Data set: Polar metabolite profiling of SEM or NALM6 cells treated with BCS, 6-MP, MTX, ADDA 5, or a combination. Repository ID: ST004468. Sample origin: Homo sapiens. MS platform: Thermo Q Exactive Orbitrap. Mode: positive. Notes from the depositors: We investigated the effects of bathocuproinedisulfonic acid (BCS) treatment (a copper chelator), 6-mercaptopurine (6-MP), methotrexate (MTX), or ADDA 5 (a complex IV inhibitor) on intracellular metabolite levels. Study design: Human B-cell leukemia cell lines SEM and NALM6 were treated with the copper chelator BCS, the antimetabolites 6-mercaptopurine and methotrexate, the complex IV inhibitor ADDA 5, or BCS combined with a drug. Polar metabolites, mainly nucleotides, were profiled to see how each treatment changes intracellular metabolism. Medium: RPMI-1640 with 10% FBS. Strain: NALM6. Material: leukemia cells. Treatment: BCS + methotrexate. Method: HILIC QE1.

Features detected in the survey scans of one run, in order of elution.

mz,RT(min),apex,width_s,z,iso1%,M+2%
138.078,3.28,2.2e5,11,-,-,-
147.091,3.28,1.8e5,13,-,-,-
198.185,3.28,1.7e5,22,-,-,-
111.493,3.28,1.6e5,21,-,-,-
90.547,3.28,1.5e5,17,-,-,-
185.078,3.31,5.7e5,14,-,-,-
412.936,3.31,5.0e5,29,-,-,-
200.102,3.31,4.5e5,19,-,-,-
229.118,3.31,3.9e5,25,-,-,-
270.096,3.31,2.9e5,29,-,-,-
436.932,3.31,2.7e5,21,-,-,-
209.092,3.31,2.1e5,25,-,-,-
122.060,3.34,2.2e5,17,-,-,-
72.068,3.39,7.7e5,6,-,-,-
115.039,3.39,6.3e5,17,-,-,-
342.101,3.39,3.0e5,22,-,-,-
147.080,3.39,1.8e5,8,-,-,-
152.070,3.42,8.7e5,17,-,-,-
144.065,3.42,8.0e5,19,-,-,-
290.086,3.42,7.8e5,17,-,-,-
491.983,3.42,5.2e5,11,-,-,-
337.048,3.42,4.7e5,13,-,-,-
221.121,3.42,3.9e5,6,-,-,-
128.070,3.42,3.8e5,14,-,-,-
367.059,3.42,3.6e5,14,-,-,-
278.113,3.42,2.9e5,19,-,-,-
254.077,3.42,2.0e5,11,-,-,-
256.967,3.42,1.5e5,11,-,-,-
446.010,3.44,5.5e5,13,-,-,-
356.168,3.44,1.7e5,22,-,-,-
336.326,3.44,1.7e5,14,-,-,-
356.108,3.44,1.6e5,14,-,-,-
90.547,3.44,1.6e5,11,-,-,-
256.129,3.44,1.5e5,10,-,-,-
257.090,3.47,7.0e5,11,-,-,-
167.094,3.47,5.8e5,41,-,-,-
257.058,3.47,4.5e5,35,-,-,-
136.112,3.47,2.6e5,17,-,-,-
233.113,3.47,2.4e5,14,-,-,-
215.092,3.47,2.3e5,16,-,-,-
158.081,3.47,2.1e5,19,-,-,-
216.100,3.47,1.9e5,14,-,-,-
194.092,3.47,1.6e5,40,-,-,-
548.229,3.47,1.6e5,8,-,-,-
248.103,3.47,1.2e5,13,-,-,-
271.092,3.49,9.6e5,14,-,-,-
287.123,3.49,6.7e5,40,-,-,-
243.061,3.49,6.1e5,13,-,-,-
114.068,3.49,5.3e5,11,-,-,-
266.065,3.49,5.2e5,29,-,-,-
97.076,3.49,3.0e5,27,-,-,-
273.108,3.49,2.2e5,13,-,-,-
159.076,3.49,1.1e5,22,-,-,-
378.968,3.52,8.6e5,14,-,-,-
841.949,3.52,8.5e5,24,1,40,-
301.102,3.52,7.4e5,43,-,-,-
324.017,3.52,6.4e5,10,-,-,-
188.091,3.52,5.2e5,46,-,-,-
342.027,3.52,5.0e5,10,-,-,-
229.081,3.52,4.9e5,17,-,-,-
385.069,3.52,4.1e5,33,-,-,-
113.075,3.52,3.9e5,11,-,-,-
109.076,3.52,3.3e5,29,-,-,-
170.092,3.52,2.3e5,16,-,-,-
113.076,3.52,2.1e5,8,-,-,-
338.341,3.52,2.0e5,10,-,-,-
252.107,3.52,2.0e5,6,-,-,-
259.128,3.52,2.0e5,14,-,-,-
131.034,3.55,5.6e5,13,-,-,-
359.054,3.55,3.3e5,16,-,-,-
162.076,3.55,2.9e5,14,-,-,-
176.091,3.55,1.5e5,11,-,-,-
113.107,3.57,2.0e5,22,-,-,-
85.076,3.60,7.8e5,6,-,-,-
87.092,3.60,7.1e5,6,-,-,-
139.074,3.60,7.0e5,6,-,-,-
124.123,3.60,6.2e5,27,-,-,-
126.102,3.60,6.0e5,5,-,-,-
163.097,3.60,4.7e5,16,-,-,-
155.092,3.60,3.8e5,41,-,-,-
124.095,3.60,3.4e5,17,-,-,-
142.097,3.60,2.7e5,11,-,-,-
257.090,3.60,2.4e5,11,-,-,-
165.113,3.60,2.1e5,29,-,-,-
119.081,3.60,2.0e5,8,-,-,-
117.102,3.60,2.0e5,41,-,-,-
181.108,3.60,2.0e5,13,-,-,-
150.102,3.60,1.5e5,27,-,-,-
135.080,3.60,1.1e5,10,-,-,-
124.094,3.63,4.3e5,21,-,-,-
122.071,3.63,3.6e5,33,-,-,-
126.066,3.63,2.7e5,21,-,-,-
124.074,3.63,2.6e5,13,-,-,-
316.042,3.63,2.6e5,24,-,-,-
84.055,3.63,1.3e5,17,-,-,-
101.071,3.65,6.7e5,29,-,-,-
770.565,3.68,9.2e4,30,-,-,-
129.104,3.71,6.0e5,6,-,-,-
124.125,3.71,3.0e5,17,-,-,-
230.065,3.71,2.6e5,43,-,-,-
